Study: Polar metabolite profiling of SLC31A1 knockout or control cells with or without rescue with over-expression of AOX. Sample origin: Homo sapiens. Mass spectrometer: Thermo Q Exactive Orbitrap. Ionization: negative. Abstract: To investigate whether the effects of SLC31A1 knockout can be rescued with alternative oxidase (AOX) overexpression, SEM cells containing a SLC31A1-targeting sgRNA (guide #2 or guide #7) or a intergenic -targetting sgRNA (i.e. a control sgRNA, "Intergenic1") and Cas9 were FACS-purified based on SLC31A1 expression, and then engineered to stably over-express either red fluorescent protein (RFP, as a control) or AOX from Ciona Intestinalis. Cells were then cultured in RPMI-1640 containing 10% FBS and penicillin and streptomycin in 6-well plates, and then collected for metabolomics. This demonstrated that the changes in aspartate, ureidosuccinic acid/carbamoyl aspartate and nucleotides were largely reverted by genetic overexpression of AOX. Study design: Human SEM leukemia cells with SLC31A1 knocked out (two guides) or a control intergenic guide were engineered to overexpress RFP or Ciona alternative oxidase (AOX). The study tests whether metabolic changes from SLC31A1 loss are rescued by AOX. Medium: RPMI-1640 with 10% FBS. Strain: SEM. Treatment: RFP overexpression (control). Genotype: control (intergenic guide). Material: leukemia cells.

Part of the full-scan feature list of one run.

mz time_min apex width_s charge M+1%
154.985 1.57 1.2e5 6 - -
154.996 1.57 1.2e5 10 - -
854.600 1.57 1.2e5 18 - -
230.995 1.57 9.3e4 14 - -
739.516 1.57 9.1e4 6 - -
714.512 1.57 8.9e4 15 - -
536.505 1.57 8.5e4 12 - -
229.987 1.57 8.3e4 15 - -
225.010 1.57 7.4e4 9 - -
416.948 1.57 6.8e4 9 - -
290.991 1.59 2.0e5 7 - -
316.011 1.59 1.4e5 7 - -
318.999 1.59 1.2e5 8 - -
698.563 1.59 1.0e5 15 1 64
253.217 1.59 7.8e4 9 - -
347.035 1.60 1.4e6 11 1 14
408.981 1.60 8.3e5 10 1 15
260.993 1.60 5.1e5 9 1 11
842.564 1.60 5.1e5 19 1 55
227.202 1.60 4.4e5 10 - -
869.582 1.60 3.7e5 13 - -
742.544 1.60 3.0e5 39 1 57
447.136 1.60 2.4e5 9 1 31
350.015 1.60 2.3e5 8 - -
723.521 1.60 1.9e5 19 - -
274.003 1.60 1.9e5 10 - -
383.000 1.60 1.8e5 8 - -
790.533 1.60 1.8e5 9 - -
506.980 1.60 1.3e5 42 - -
213.186 1.60 1.3e5 36 - -
893.580 1.60 1.3e5 7 - -
239.060 1.60 1.2e5 14 - -
895.597 1.60 9.8e4 12 - -
248.080 1.62 2.6e5 13 2 40
550.962 1.62 2.0e5 6 - -
844.579 1.62 4.0e5 18 1 43
135.030 1.62 3.1e5 6 - -
798.255 1.62 3.0e5 10 - -
336.328 1.62 2.7e5 10 1 23
241.073 1.62 8.3e4 5 - -
792.545 1.65 1.1e6 19 1 46
846.595 1.65 1.1e6 25 1 56
309.171 1.65 7.4e5 11 1 21
818.561 1.65 6.8e5 15 1 55
870.594 1.65 5.6e5 25 1 65
868.579 1.65 5.5e5 19 - -
894.592 1.65 1.9e5 13 - -
205.160 1.65 1.8e5 31 - -
778.568 1.65 1.6e5 24 - -
892.578 1.65 1.5e5 19 - -
896.608 1.65 1.5e5 15 - -
816.545 1.65 1.1e5 9 - -
269.140 1.65 1.0e5 12 - -
826.566 1.65 8.5e4 10 - -
867.566 1.65 8.4e4 6 - -
528.274 1.67 1.3e5 9 1 44
379.073 1.67 9.3e4 6 - -
806.562 1.67 1.3e5 16 1 76
334.002 1.67 1.1e5 15 - -
829.583 1.67 8.3e4 10 1 82
761.552 1.67 8.2e4 12 - -
271.228 1.67 6.6e4 13 - -
258.008 1.69 1.6e5 5 - -
423.091 1.69 7.6e4 13 - -
764.570 1.70 2.6e5 24 - -
860.617 1.70 1.4e5 19 - -
873.612 1.70 8.7e4 30 - -
423.220 1.70 8.4e4 3 - -
130.993 1.70 6.6e4 31 - -
828.580 1.72 1.2e5 21 - -
795.562 1.72 8.3e4 10 - -
129.031 1.72 7.1e4 13 - -
135.945 1.75 2.5e5 93 - -
498.290 1.75 1.3e5 10 1 37
765.576 1.75 9.8e4 13 - -
861.621 1.75 8.1e4 13 - -
177.092 1.75 7.3e4 7 - -
84.009 1.75 7.2e4 34 - -
584.359 1.77 1.5e5 12 1 39
806.597 1.77 1.5e5 42 1 45
379.073 1.79 1.0e5 9 - -
233.155 1.79 8.9e4 39 - -
763.567 1.80 6.2e5 27 - -
112.988 1.80 1.1e5 37 - -
776.564 1.80 7.6e4 28 - -
336.013 1.80 7.4e4 10 - -
823.588 1.80 7.1e4 10 - -
349.979 1.82 2.0e5 16 - -
863.571 1.82 9.0e4 13 - -
556.328 1.82 7.9e4 10 - -
116.929 1.82 7.8e4 30 - -
861.556 1.82 6.6e4 6 - -
422.921 1.84 1.1e5 18 - -
639.901 1.84 8.9e4 12 - -
551.959 1.84 8.1e4 15 - -
423.027 1.85 3.6e5 10 - -
456.973 1.85 3.2e5 15 1 25
378.813 1.85 1.2e5 10 - -
154.003 1.85 1.2e5 6 - -
108.004 1.85 1.1e5 12 - -
154.996 1.85 9.9e4 4 - -
874.623 1.85 8.5e4 34 1 40
106.996 1.85 7.2e4 12 - -
236.484 1.85 7.2e4 4 - -
426.989 1.86 1.3e5 18 - -
350.985 1.87 2.1e5 16 - -
393.023 1.87 1.7e5 15 - -
185.155 1.87 1.4e5 39 - -
503.973 1.87 1.3e5 12 - -
422.768 1.87 1.1e5 14 - -
156.001 1.87 9.6e4 9 - -
85.004 1.87 9.5e4 30 - -
248.582 1.87 9.4e4 4 - -
96.970 1.87 9.4e4 36 - -
226.009 1.87 8.6e4 9 - -
145.051 1.87 8.0e4 42 - -
273.478 1.87 8.0e4 7 - -
790.552 1.87 7.8e4 10 - -
99.020 1.87 6.6e4 6 - -
171.139 1.89 5.0e5 42 1 11
352.982 1.89 1.5e5 33 - -
332.975 1.89 1.0e5 23 - -
505.971 1.89 6.8e4 11 - -
223.134 1.89 6.7e4 7 - -
379.047 1.91 1.7e5 15 - -
848.609 1.92 4.6e5 45 - -
251.483 1.92 8.8e4 10 - -
154.004 1.92 8.2e4 15 - -
135.030 1.94 3.6e5 27 - -
744.559 1.94 2.2e5 53 - -
356.960 1.94 7.4e4 13 - -
332.985 1.94 7.1e4 12 - -
591.945 1.96 8.0e4 12 - -
193.053 1.97 1.2e5 22 - -
482.255 1.97 8.3e4 37 - -
849.614 1.99 2.7e5 45 - -
226.182 1.99 1.6e5 29 - -
354.963 1.99 1.2e5 14 - -
214.009 1.99 7.6e4 11 - -
172.958 1.99 6.7e4 19 - -
333.092 2.02 7.8e5 24 1 21
201.114 2.02 8.3e4 30 - -
378.968 2.04 8.1e4 12 - -
192.049 2.04 1.2e6 24 - -
165.041 2.04 3.4e5 37 - -
289.102 2.04 2.4e5 24 - -
212.012 2.04 1.7e5 15 - -
323.035 2.04 1.4e5 14 - -
194.045 2.04 7.3e4 15 - -
770.060 2.04 6.6e4 8 - -
279.045 2.06 3.8e5 15 1 13
272.063 2.06 1.8e5 12 - -
378.024 2.06 1.4e5 13 - -
346.051 2.07 8.9e5 17 - -
143.108 2.07 8.9e5 26 - -
209.009 2.07 2.8e5 12 - -
393.982 2.07 1.3e5 11 - -
254.052 2.07 8.9e4 11 - -
458.058 2.07 8.0e4 10 - -
151.010 2.07 7.8e4 12 - -
303.064 2.09 8.5e4 17 - -
197.997 2.09 1.5e5 14 - -
198.955 2.09 9.3e4 23 - -
258.921 2.09 8.4e4 15 - -
850.616 2.09 6.9e4 37 - -
242.177 2.12 1.1e6 15 1 13
302.061 2.12 5.2e5 15 - -
457.054 2.12 3.7e5 11 - -
347.055 2.12 1.7e5 12 - -
268.073 2.12 1.6e5 9 1 12
413.065 2.12 1.0e5 12 - -
144.111 2.12 8.1e4 20 - -
448.308 2.14 1.6e5 11 1 32
295.899 2.14 1.4e5 11 - -
122.007 2.15 1.2e6 5 1 10
129.092 2.15 8.9e5 18 1 8
182.038 2.15 1.1e5 15 - -
71.890 2.15 9.4e4 6 - -
131.035 2.15 8.7e4 51 - -
570.041 2.15 6.8e4 15 1 33
318.986 2.16 7.2e4 9 - -
178.984 2.17 2.0e5 8 - -
179.056 2.17 1.3e5 6 - -
561.971 2.17 9.8e4 8 1 20
163.077 2.17 8.6e4 23 - -
312.055 2.17 6.8e4 9 - -
171.103 2.20 2.8e5 50 - -
228.161 2.20 1.5e5 11 - -
153.023 2.20 1.1e5 12 - -
449.048 2.20 6.8e4 13 - -
178.984 2.22 3.2e5 9 - -
129.031 2.22 8.3e4 24 - -
141.092 2.22 7.6e4 20 - -
668.970 2.24 8.1e4 9 - -
126.996 2.25 8.1e5 9 1 10
182.046 2.25 4.1e5 11 - -
148.988 2.25 2.9e5 11 - -
149.000 2.25 2.7e5 14 - -
503.982 2.25 2.1e5 7 1 21
745.562 2.25 1.2e5 33 - -
151.001 2.25 1.1e5 14 - -
166.015 2.25 1.1e5 32 - -
199.010 2.25 1.0e5 9 - -
120.994 2.25 8.3e4 8 - -
244.986 2.25 6.7e4 5 - -
199.976 2.27 1.2e6 11 1 9
125.988 2.27 1.2e6 11 - -
129.056 2.27 8.1e5 12 - -
197.013 2.27 3.5e5 11 - -
127.985 2.27 3.2e5 11 - -
179.000 2.27 3.0e5 11 - -
141.983 2.27 2.9e5 11 - -
123.010 2.27 1.8e5 8 - -
236.003 2.27 1.7e5 9 - -
277.029 2.27 1.3e5 8 - -
130.017 2.27 1.1e5 14 - -
185.119 2.27 1.1e5 38 - -
297.048 2.27 8.3e4 24 - -
443.039 2.27 7.2e4 8 - -
147.987 2.27 6.6e4 11 - -
461.042 2.30 1.2e6 9 1 19
115.076 2.30 1.2e6 11 - -
661.058 2.30 4.8e5 8 1 32
151.051 2.30 4.1e5 11 - -
137.025 2.30 2.2e5 24 - -
259.034 2.30 1.5e5 8 - -
177.031 2.30 1.3e5 21 - -
183.103 2.30 1.0e5 30 - -
526.166 2.30 7.1e4 9 - -
475.111 2.32 2.7e5 6 - -
497.093 2.32 1.1e5 8 - -
149.036 2.32 1.0e6 11 1 4
136.054 2.32 3.3e5 11 - -
133.041 2.32 3.1e5 9 - -
107.062 2.32 2.6e5 9 - -
178.929 2.32 1.8e5 15 - -
483.024 2.32 1.7e5 17 - -
173.119 2.32 1.1e5 30 - -
96.009 2.32 8.7e4 57 - -
95.025 2.32 8.1e4 6 - -
341.100 2.32 7.2e4 9 - -
123.010 2.35 1.6e5 6 - -
257.982 2.35 1.5e5 3 - -
122.025 2.35 1.5e5 87 - -
135.098 2.35 1.2e5 11 - -
768.558 2.35 9.7e4 8 - -
347.018 2.35 7.9e4 11 - -
187.098 2.35 7.4e4 21 - -
225.981 2.35 6.9e4 5 - -
229.024 2.35 6.7e4 9 - -
179.000 2.37 3.5e5 8 - -
149.000 2.37 3.0e5 8 - -
93.035 2.37 2.1e5 30 - -
149.042 2.37 1.6e5 24 - -
169.087 2.37 1.2e5 27 - -
121.998 2.37 8.4e4 6 - -
199.983 2.37 6.9e4 11 - -
381.981 2.39 1.3e5 12 - -
131.072 2.40 8.6e4 11 - -
794.561 2.40 7.4e4 8 - -
306.967 2.40 6.7e4 23 - -
86.025 2.40 6.7e4 17 - -
150.998 2.42 1.1e5 21 - -
185.112 2.42 1.1e5 78 - -
146.025 2.42 1.1e5 66 - -
380.057 2.42 6.6e4 11 - -
178.984 2.45 4.2e5 18 - -
147.057 2.45 4.0e5 29 - -
89.027 2.45 9.8e4 20 - -
129.031 2.45 7.6e4 12 - -
261.937 2.47 6.1e5 11 - -
179.989 2.47 3.9e5 63 - -
151.998 2.47 2.7e5 66 - -
123.011 2.47 1.9e5 8 - -
148.945 2.47 1.8e5 14 - -
192.067 2.47 1.8e5 17 - -
222.971 2.47 1.2e5 32 - -
136.041 2.47 1.1e5 65 - -
116.014 2.47 1.0e5 29 - -
147.067 2.47 9.8e4 14 - -
194.005 2.47 8.5e4 12 - -
484.927 2.47 6.7e4 26 - -
126.012 2.50 6.7e5 14 - -
113.024 2.50 4.7e5 51 - -
120.995 2.50 1.1e5 6 - -
137.941 2.50 8.3e4 14 - -
198.955 2.50 7.7e4 6 - -
91.022 2.52 5.7e5 125 - -
128.009 2.52 2.2e5 15 - -
132.987 2.52 6.6e4 12 - -
413.943 2.54 6.6e4 21 - -
149.000 2.55 3.8e5 24 - -
148.988 2.55 3.6e5 9 - -
209.009 2.55 2.2e5 11 - -
310.003 2.55 1.1e5 11 - -
100.986 2.55 7.1e4 18 - -
199.098 2.55 7.0e4 6 - -
137.062 2.55 6.9e4 9 - -
151.994 2.57 2.0e5 44 - -
192.013 2.57 1.3e5 24 - -
121.999 2.57 1.1e5 14 - -
194.007 2.57 8.7e4 8 - -
196.007 2.57 7.8e4 15 - -
193.062 2.57 7.4e4 18 - -
83.014 2.60 6.5e5 35 - -
178.986 2.60 4.2e5 6 - -
149.042 2.60 2.0e5 12 - -
178.978 2.60 1.2e5 6 - -
153.067 2.60 1.0e5 15 - -
446.939 2.60 9.4e4 20 - -
348.979 2.60 8.8e4 20 - -
768.560 2.60 7.9e4 8 - -
145.051 2.60 7.7e4 23 - -
211.025 2.60 7.4e4 11 - -
212.003 2.60 6.9e4 14 - -
330.981 2.60 6.7e4 11 - -
220.019 2.62 1.3e6 70 - -
165.997 2.62 2.8e5 68 - -
135.002 2.62 2.2e5 63 - -
173.018 2.62 1.1e5 44 - -
163.052 2.62 1.1e5 32 - -
173.119 2.62 7.5e4 20 - -
147.987 2.62 6.9e4 17 - -
123.902 2.62 6.8e4 14 - -
136.994 2.65 1.0e6 81 1 6
122.995 2.65 6.7e5 57 - -
364.062 2.65 5.9e5 22 1 19
468.954 2.65 5.4e5 31 1 16
148.988 2.65 3.1e5 9 - -
194.006 2.65 9.3e4 9 - -
297.026 2.65 7.8e4 14 - -
247.073 2.65 7.7e4 11 - -
500.921 2.65 7.2e4 35 1 41
90.035 2.65 7.1e4 17 - -
198.954 2.65 6.9e4 6 - -
148.999 2.67 3.0e5 15 - -
144.030 2.67 2.5e5 21 - -
339.030 2.67 2.2e5 15 - -
407.002 2.67 2.1e5 27 1 31
151.001 2.67 1.9e5 8 - -
190.055 2.67 1.8e5 18 - -
150.998 2.67 1.3e5 30 - -
223.980 2.67 1.2e5 35 - -
132.930 2.67 1.1e5 18 - -
157.051 2.67 9.8e4 21 - -
176.029 2.67 8.5e4 17 - -
137.941 2.67 8.4e4 15 - -
219.969 2.67 6.9e4 11 - -
178.928 2.70 2.1e5 23 - -
148.946 2.70 1.7e5 9 - -
84.009 2.70 1.5e5 36 - -
194.989 2.70 7.6e4 11 - -
149.994 2.72 3.7e5 68 - -
123.011 2.72 2.0e5 8 - -
221.022 2.72 1.5e5 27 - -
112.988 2.72 1.1e5 17 - -
563.021 2.72 1.0e5 15 1 18
122.033 2.72 8.4e4 18 - -
440.956 2.72 8.3e4 33 - -
370.974 2.72 8.2e4 9 - -
353.050 2.75 4.3e5 12 1 20
179.992 2.75 4.2e5 69 - -
165.993 2.75 3.0e5 68 - -
130.931 2.75 2.4e5 30 - -
533.993 2.75 2.0e5 13 1 43
131.072 2.75 9.0e4 12 - -
147.987 2.75 9.0e4 8 - -
196.007 2.75 8.4e4 14 - -
248.080 2.75 7.3e4 11 - -
262.974 2.75 7.0e4 14 - -
102.002 2.75 6.8e4 8 - -
121.030 2.78 9.6e5 14 - -
100.040 2.78 5.5e5 14 - -
101.061 2.78 4.6e5 26 - -
257.982 2.78 2.4e5 3 - -
138.002 2.78 2.1e5 47 - -
397.948 2.78 1.9e5 20 - -
98.025 2.78 1.6e5 56 - -
209.003 2.78 1.3e5 21 - -
415.008 2.78 1.1e5 20 - -
159.066 2.78 7.0e4 8 - -
222.015 2.78 6.8e4 15 - -
490.882 2.80 3.9e5 35 1 22
116.035 2.80 1.6e5 26 - -
381.013 2.80 1.2e5 11 - -
253.047 2.80 8.1e4 9 1 8
399.058 2.80 8.0e4 14 - -
71.890 2.80 7.1e4 14 - -
141.020 2.83 8.9e4 9 - -
166.015 2.83 8.6e4 14 - -
128.993 2.83 8.0e4 8 - -
121.998 2.83 7.9e4 6 - -
181.062 2.83 7.4e4 8 - -
178.051 2.83 7.0e4 9 - -
131.035 2.83 7.0e4 18 - -
85.004 2.85 8.5e4 12 - -
223.025 2.85 8.1e4 20 - -
225.981 2.85 7.6e4 5 - -
287.998 2.85 7.1e4 6 - -
100.986 2.85 6.7e4 8 - -
